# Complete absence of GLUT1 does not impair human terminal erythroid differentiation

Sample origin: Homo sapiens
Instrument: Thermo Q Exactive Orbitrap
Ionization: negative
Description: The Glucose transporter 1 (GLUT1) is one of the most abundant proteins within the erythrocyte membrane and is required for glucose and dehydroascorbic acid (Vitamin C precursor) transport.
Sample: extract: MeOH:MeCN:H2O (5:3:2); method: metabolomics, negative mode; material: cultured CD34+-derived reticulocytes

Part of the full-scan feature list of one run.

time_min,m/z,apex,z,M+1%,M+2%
1.97,298.0457,1.2e5,-,-,-
1.97,381.2315,7.7e4,-,-,-
1.97,255.0789,1.5e5,1,12,32
1.97,299.0434,8.3e4,-,-,-
1.97,321.2103,7.6e4,-,-,-
1.98,351.0723,2.5e5,1,19,-
1.98,622.3358,2.0e5,1,37,6
1.98,215.0506,7.5e4,-,-,-
1.98,112.9841,7.1e4,-,-,-
1.99,666.0594,2.8e5,1,50,15
1.99,89.0228,1.7e5,-,-,-
1.99,489.2771,1.3e5,1,31,-
2.00,143.1064,4.6e5,1,8,-
2.00,239.0590,2.6e7,-,-,-
2.00,223.0276,1.8e7,-,-,-
2.00,240.0580,3.5e6,1,10,6
2.00,224.0269,2.4e6,1,7,6
2.00,225.0245,1.7e6,1,3,4
2.00,91.0206,2.8e5,-,-,-
2.00,265.1806,2.7e5,1,15,-
2.00,804.5758,1.7e5,1,44,13
2.00,808.5131,1.1e5,1,48,-
2.00,149.0079,1.1e5,-,-,-
2.01,241.0560,2.7e6,1,3,2
2.01,810.5286,1.6e6,1,47,19
2.01,834.5282,1.4e5,1,56,-
2.01,838.5591,1.3e5,1,44,16
2.01,285.0648,1.2e5,-,-,-
2.02,836.5439,2.1e5,1,45,-
2.02,349.2018,7.5e4,-,-,-
2.03,395.2434,6.0e6,1,24,4
2.03,431.2201,8.7e5,1,24,32
2.03,458.2392,3.9e5,1,25,5
2.04,465.3038,1.3e6,1,30,-
2.04,241.1440,1.8e5,-,-,-
2.04,393.2281,1.5e5,1,25,-
2.04,223.1333,6.2e5,1,15,-
2.04,239.1283,3.4e5,1,14,-
2.04,195.1381,1.6e5,1,12,-
2.04,263.1649,1.4e5,-,-,-
2.05,227.1646,8.5e4,1,15,-
2.06,249.1492,5.8e5,1,15,-
2.07,454.2731,9.2e4,-,-,-
2.08,371.0655,7.0e5,1,27,16
2.08,211.1331,1.5e5,-,-,-
2.08,309.1705,1.4e5,1,21,-
2.08,167.0189,1.3e5,-,-,-
2.08,134.8932,2.0e6,-,-,-
2.08,157.1221,1.7e6,1,9,-
2.08,136.8902,6.1e5,-,-,-
2.08,194.0812,3.0e5,1,13,-
2.08,135.8933,2.1e5,-,-,-
2.08,255.1959,1.1e5,-,-,-
2.08,132.8987,1.0e5,-,-,-
2.08,446.1700,9.3e4,1,21,-
2.09,377.1057,2.9e5,1,21,-
2.09,313.1575,1.6e5,1,19,29
2.09,419.1510,1.5e5,1,30,45
2.09,205.1587,1.1e5,1,20,-
2.09,607.4756,7.4e4,1,36,-
2.09,277.1803,9.6e7,1,19,2
2.09,685.4531,2.1e5,1,50,19
2.09,117.9271,1.6e5,-,-,-
2.09,901.5441,1.5e5,1,62,20
2.09,312.1491,1.2e5,-,-,-
2.09,577.3502,9.1e4,-,-,-
2.09,583.3848,8.6e4,1,29,-
2.09,231.1746,8.4e4,1,18,-
2.09,593.3251,7.1e4,1,32,-
2.10,275.1651,2.7e5,1,19,-
2.10,293.1756,5.5e5,1,16,-
2.10,345.1678,7.0e4,1,23,-
2.12,225.1489,2.3e5,1,14,-
2.12,150.8882,7.0e4,-,-,-
2.12,247.1698,1.1e5,1,19,-
2.12,263.1649,1.1e5,-,-,-
2.13,313.0781,2.3e7,1,23,14
2.13,91.0204,9.1e6,1,0,3
2.13,297.0467,5.3e6,-,-,-
2.13,298.0457,9.5e5,1,8,10
2.13,299.0434,7.3e5,-,-,-
2.13,74.9891,5.7e5,-,-,-
2.13,92.0200,4.7e5,1,7,-
2.13,92.0237,2.1e5,-,-,-
2.13,317.0713,1.6e5,-,-,-
2.13,349.0548,1.5e5,1,20,45
2.13,359.0837,1.2e5,1,18,17
2.13,92.9997,1.1e5,-,-,-
2.15,171.1378,9.8e5,1,11,-
2.17,271.2276,5.7e5,1,19,-
2.18,365.1637,1.8e5,-,-,-
2.18,411.1692,1.5e5,-,-,-
2.18,500.2778,1.5e5,1,27,-
2.19,269.2119,4.8e5,1,16,-
2.20,883.5336,7.3e4,1,46,-
2.20,599.3585,6.6e5,1,38,9
2.20,635.3353,1.1e5,1,39,-
2.20,662.3543,8.6e4,-,-,-
2.21,564.3437,1.1e5,1,45,6
2.22,233.1540,1.2e6,1,17,-
2.23,185.1536,2.0e5,-,-,-
2.24,165.0395,6.0e7,1,4,6
2.24,149.0081,8.5e6,1,3,6
2.24,166.0392,6.1e6,1,6,4
2.24,150.0077,9.1e5,1,5,3
2.24,423.0735,3.0e5,1,29,51
2.24,74.9891,3.0e5,-,-,-
2.24,387.0968,2.9e5,1,28,18
2.24,433.1021,1.8e5,1,32,16
2.24,225.0613,1.4e5,-,-,-
2.24,91.0203,2.9e5,-,-,-
2.24,114.9325,1.1e5,-,-,-
2.24,169.0335,7.1e4,-,-,-
2.25,539.3373,1.4e5,1,37,-
2.25,313.2381,7.5e4,-,-,-
2.27,429.2127,3.3e5,1,30,5
2.28,305.1970,1.5e6,-,-,-
2.28,453.2705,5.8e5,1,27,-
2.28,407.2649,2.9e5,1,23,5
2.28,443.2417,2.7e5,-,-,-
2.28,470.2605,1.2e5,1,34,-
2.28,445.2383,9.5e4,-,-,-
2.28,307.1937,9.1e4,1,15,-
2.28,205.1588,3.5e6,1,15,-
2.28,467.2859,2.6e5,1,28,-
2.29,250.1444,3.8e5,1,14,-
2.30,351.2025,1.1e6,1,17,2
2.30,365.2180,5.2e5,1,19,2
2.30,306.2006,2.1e5,1,12,-
2.30,89.0228,1.8e5,-,-,-
2.30,341.1736,8.7e4,1,18,-
2.30,425.1849,8.0e4,1,29,13
2.30,395.2433,5.7e5,1,28,4
2.30,707.3929,9.1e4,1,46,36
2.30,734.4118,8.2e4,-,-,-
2.30,389.2745,7.0e4,-,-,-
2.31,539.3375,1.8e5,1,36,-
2.32,199.1693,1.9e6,1,12,-
2.32,299.2587,5.7e5,1,19,-
2.32,529.4652,1.4e5,1,41,-
2.33,297.2431,6.5e5,1,18,-
2.34,885.5493,1.1e6,1,51,17
2.36,269.2119,1.1e5,1,22,-
2.37,299.2013,7.3e4,-,-,-
2.37,225.1852,6.9e4,-,-,-
2.38,561.1585,1.1e5,1,40,-
2.39,271.2276,1.0e5,1,19,-
2.39,727.4428,8.6e4,1,40,-
2.39,239.0590,1.4e7,1,1,10
2.39,223.0275,1.0e7,1,2,10
2.39,165.0396,7.2e6,1,4,7
2.39,240.0579,1.9e6,1,9,7
2.39,224.0271,1.4e6,1,8,7
2.39,149.0082,1.2e6,1,4,7
2.39,166.0392,7.5e5,1,6,3
2.39,497.0922,2.9e5,1,38,48
2.39,507.1208,2.1e5,1,43,26
2.39,150.0078,1.2e5,-,-,-
2.39,74.9892,1.0e5,-,-,-
2.41,738.5075,5.0e5,1,52,18
2.41,804.5757,7.5e4,-,-,-
2.42,375.2932,5.5e6,1,23,3
2.42,389.3089,5.4e6,1,26,3
2.42,519.3899,1.1e6,-,-,-
2.42,764.5230,2.1e5,1,43,-
2.42,449.2940,1.8e5,-,-,-
2.42,365.3420,7.2e4,-,-,-
2.42,617.4816,6.9e4,-,-,-
2.43,213.1851,2.3e5,1,14,-
2.44,655.4209,5.3e6,1,43,11
2.44,691.3977,8.8e5,1,42,33
2.44,718.4167,4.2e5,1,40,10
2.44,701.4266,2.6e5,1,44,11
2.45,653.4054,1.9e5,1,47,-
2.47,171.1014,1.4e5,1,10,-
2.47,327.2326,8.2e4,-,-,-
2.49,239.2011,2.1e5,1,17,-
2.49,559.3453,1.2e5,1,44,-
2.49,528.3089,9.6e4,1,26,-
2.49,577.3562,1.1e5,1,38,-
2.49,887.5644,1.1e5,1,52,20
2.49,157.0857,7.3e4,-,-,-
2.49,582.5098,7.1e4,-,-,-
2.50,299.2588,9.9e4,1,18,-
2.52,241.2167,3.1e5,1,16,-
2.52,160.9341,8.4e4,-,-,-
2.52,444.2442,7.1e4,-,-,-
2.56,227.2009,7.1e6,1,15,1
2.56,303.2326,9.7e5,1,22,2
2.56,557.4963,4.3e5,1,39,6
2.59,132.8987,1.8e5,-,-,-
2.59,329.2483,1.2e5,1,28,-
2.59,118.9253,9.1e4,-,-,-
2.62,297.2432,9.2e4,1,24,-
2.63,253.2168,4.8e5,1,18,-
2.63,507.3473,2.4e5,1,34,-
2.65,452.2780,9.5e4,-,-,-
2.66,239.0591,2.7e6,1,2,10
2.66,223.0276,1.8e6,1,3,10
2.66,279.2326,1.3e6,1,18,2
2.66,313.0782,8.4e5,-,-,-
2.66,240.0579,3.5e5,1,9,5
2.66,91.0204,2.9e5,-,-,-
2.66,224.0271,2.4e5,1,6,6
2.66,314.0774,1.7e5,-,-,-
2.66,297.0468,1.7e5,-,-,-
2.66,581.1399,1.3e5,1,48,33
2.66,571.1109,1.1e5,1,48,67
2.66,315.0748,1.1e5,1,14,-
2.66,311.2953,7.3e4,1,26,-
2.66,329.2484,7.4e4,1,26,-
2.68,747.5176,8.5e4,-,-,-
2.71,687.5780,5.6e5,1,54,15
2.71,520.3926,4.3e5,1,18,7
2.71,701.5937,3.0e5,1,49,19
2.71,812.5392,1.1e5,1,37,-
2.71,762.5076,8.5e4,-,-,-
2.71,641.5721,7.8e4,-,-,-
2.71,774.5436,7.0e4,-,-,-
2.73,241.2167,1.2e6,1,17,1
2.74,305.2483,2.1e5,1,24,-
2.83,331.2640,2.8e5,1,23,-
2.84,267.2326,1.3e5,-,-,-
2.84,533.4056,5.8e5,1,38,8
2.84,473.3844,3.0e5,1,34,5
2.84,391.3055,1.3e5,-,-,-
2.84,134.0457,1.2e5,1,6,-
2.92,89.0228,2.4e5,-,-,-
2.94,255.2323,6.1e7,1,17,1
2.94,355.1578,1.7e6,1,22,2
2.94,585.5277,8.4e5,1,39,9
2.94,194.9048,3.3e5,-,-,-
2.94,511.4724,2.2e5,1,35,-
2.94,301.2380,1.8e5,1,22,-
2.94,351.2202,1.5e5,1,16,-
2.94,486.2749,1.5e5,-,-,-
2.94,353.1631,9.1e4,-,-,-
2.94,339.1996,8.8e4,-,-,-
2.94,297.1525,7.1e4,-,-,-
2.94,150.8882,7.5e4,-,-,-
2.96,677.5490,9.6e5,1,48,-
2.96,485.2721,4.4e5,-,-,-
2.96,587.3385,2.5e5,-,-,-
2.96,680.5489,2.0e5,1,25,-
2.96,722.5126,1.5e5,-,-,-
2.96,589.3357,1.1e5,-,-,-
2.98,134.8931,6.9e6,-,-,-
2.98,136.8902,2.3e6,-,-,-
2.98,135.8933,7.7e5,-,-,-
2.98,429.2127,5.6e5,1,31,-
2.98,679.5467,4.1e5,-,-,-
2.98,132.8987,3.6e5,-,-,-
2.98,137.8904,2.5e5,1,7,-
2.98,265.1476,2.2e5,-,-,-
2.98,311.1684,1.9e5,1,18,-
2.98,325.1839,1.8e5,-,-,-
2.98,588.3408,1.3e5,-,-,-
2.98,281.2481,2.9e6,1,20,2
3.06,313.0782,2.4e5,-,-,-
3.06,645.1300,9.2e4,1,53,59
3.06,536.3803,7.4e4,1,30,-
3.06,91.0204,7.0e4,-,-,-
3.11,269.2483,5.8e5,1,18,2
3.15,83.0234,2.1e5,-,-,-
3.18,269.2483,7.7e5,1,17,2
3.47,613.5591,4.8e5,1,41,11
3.47,429.2127,1.8e5,1,33,-
3.47,137.8903,1.5e5,-,-,-
3.47,383.1891,1.3e5,1,30,-
3.48,283.2637,2.7e7,1,20,2
3.48,379.2518,1.4e5,1,22,6
3.48,567.5351,7.8e4,1,38,-
3.48,329.2694,7.7e4,1,26,-
3.59,134.8635,7.0e4,-,-,-
3.59,132.8664,1.0e5,-,-,-
3.63,158.9378,1.0e6,-,-,-
3.64,951.5750,4.0e5,1,55,42
3.65,915.5985,2.7e5,1,63,22
3.65,678.5520,4.4e5,-,-,-
3.65,679.5467,3.8e5,-,-,-
3.65,443.2417,2.0e5,1,26,-
3.65,587.3386,1.6e5,1,42,41
3.66,365.2643,7.9e5,1,22,34
3.66,341.1736,2.2e5,1,18,39
3.66,99.9241,1.4e5,-,-,-
3.66,221.1207,8.0e4,-,-,-
3.67,87.0071,1.3e5,-,-,-
3.67,128.0087,1.2e5,-,-,-
3.67,166.9925,9.5e4,-,-,-
3.68,390.3121,9.6e5,1,11,-
3.68,305.1970,6.7e5,1,14,7
3.68,365.2181,2.3e5,1,19,-
3.68,453.2705,9.4e4,-,-,-
3.68,509.3610,1.3e6,1,36,38
3.68,533.4056,9.3e5,1,38,8
3.68,677.5491,9.1e5,-,-,-
3.68,701.5936,5.3e5,-,-,-
3.68,473.3845,4.9e5,1,33,5
3.68,239.0771,3.5e5,-,-,-
3.68,641.5723,1.6e5,-,-,-
3.68,533.3514,1.3e5,-,-,-
3.68,579.3568,1.2e5,1,48,-
3.68,593.3721,1.1e5,1,45,-
3.68,617.4817,1.1e5,1,42,-
3.68,419.1511,7.2e4,-,-,-
3.70,116.9269,1.5e7,-,-,-
3.70,117.9271,1.5e6,1,6,-
3.70,519.3899,1.2e6,1,37,7
3.70,118.9253,2.7e5,-,-,-
3.70,445.2382,7.4e4,1,32,-
3.71,114.9325,7.6e5,-,-,-
3.71,702.5966,2.6e5,1,36,11
3.71,351.2025,2.3e5,1,18,-
3.71,680.5492,1.8e5,-,-,-
3.71,449.2941,1.2e5,-,-,-
3.71,723.4785,1.2e5,2,96,-
3.71,642.5752,8.1e4,1,31,-
3.71,687.5780,8.7e5,1,54,16
3.71,766.5387,6.6e5,1,45,11
3.71,716.5233,6.3e5,1,45,11
3.71,748.5283,4.2e5,1,44,-
3.71,698.4698,3.5e5,2,90,-
3.71,685.4624,3.4e5,2,79,-
3.71,711.4775,3.2e5,2,92,-
3.71,738.5075,2.8e5,1,54,-
3.71,774.5440,2.7e5,1,47,18
3.71,744.5546,2.4e5,1,43,16
3.71,216.8530,2.0e5,-,-,-
3.71,697.4625,1.9e5,2,81,-
3.71,710.4705,1.8e5,2,96,-
3.71,724.4854,1.8e5,2,79,-
3.71,275.0541,1.8e5,-,-,-
3.71,740.5228,1.5e5,1,50,-
3.71,159.9380,1.4e5,-,-,-
3.71,722.5127,1.4e5,1,56,29
3.71,704.5684,1.3e5,1,44,-
3.71,714.5081,1.2e5,1,40,-
3.71,88.0024,1.1e5,-,-,-
3.71,684.4555,1.1e5,2,89,-
3.71,788.5188,8.7e4,1,41,-
3.71,277.0508,7.8e4,-,-,-
3.71,792.5511,7.1e4,1,44,-
3.72,810.5286,2.3e6,1,52,22
3.72,836.5441,4.0e5,1,42,-
3.72,480.3091,3.7e5,1,23,-
3.72,838.5594,3.1e5,1,46,19
3.72,160.9342,3.0e5,-,-,-
3.72,804.5758,2.7e5,1,47,17
3.72,750.5432,2.6e5,1,47,13
3.72,742.5390,2.3e5,1,45,-
3.72,764.5232,2.3e5,1,49,-
3.72,808.5134,1.4e5,1,44,-
3.72,818.5916,1.4e5,1,41,14
3.72,237.0910,1.3e5,-,-,-
3.72,834.5278,1.2e5,1,51,-
3.72,794.5463,1.2e5,1,46,47
3.72,830.5913,1.1e5,1,57,-
3.72,728.5595,9.8e4,1,47,-
3.72,832.6066,7.9e4,1,45,-
3.73,128.0338,2.8e5,-,-,-
3.73,134.8932,6.2e6,-,-,-
3.73,136.8902,2.1e6,-,-,-
3.73,135.8933,7.0e5,-,-,-
3.73,132.8987,3.2e5,-,-,-
3.73,137.8904,2.3e5,-,-,-
3.73,154.9643,1.6e5,-,-,-
3.73,161.9124,1.2e5,-,-,-
3.73,733.5501,6.9e4,1,45,-
3.74,223.0276,2.8e5,-,-,-
3.74,173.0808,1.5e5,-,-,-
3.74,187.0965,1.4e5,-,-,-
3.74,313.0783,1.3e5,-,-,-
3.74,377.0853,1.3e5,-,-,-
3.74,593.1219,1.1e5,-,-,-
3.74,159.0650,9.8e4,-,-,-
3.74,227.2010,8.4e4,-,-,-
3.74,832.5102,7.9e4,1,46,-
3.75,255.2325,7.0e5,1,18,-
3.75,165.0396,3.9e5,1,4,7
3.75,157.1221,3.9e5,1,9,-
3.75,239.0592,3.3e5,-,-,-
3.75,208.9338,3.0e5,-,-,-
3.75,134.0458,2.1e5,1,7,-
3.75,232.9241,1.9e5,-,-,-
3.75,129.0906,1.7e5,-,-,-
3.75,117.0178,1.7e5,-,-,-
3.75,210.9304,1.5e5,-,-,-
3.75,277.1806,1.4e5,1,19,-
3.75,145.0313,1.3e5,-,-,-
3.75,145.0493,1.3e5,-,-,-
3.75,102.9552,1.0e5,-,-,-
3.75,286.9115,9.7e4,-,-,-
3.75,188.9707,8.9e4,-,-,-
3.75,149.0082,7.4e4,-,-,-
3.75,138.9692,7.4e4,-,-,-
3.75,172.9930,7.3e4,-,-,-
3.75,194.9049,2.2e6,-,-,-
3.75,89.0228,9.9e5,1,4,9
3.75,196.9005,8.0e5,-,-,-
3.75,141.0155,5.4e5,1,4,-
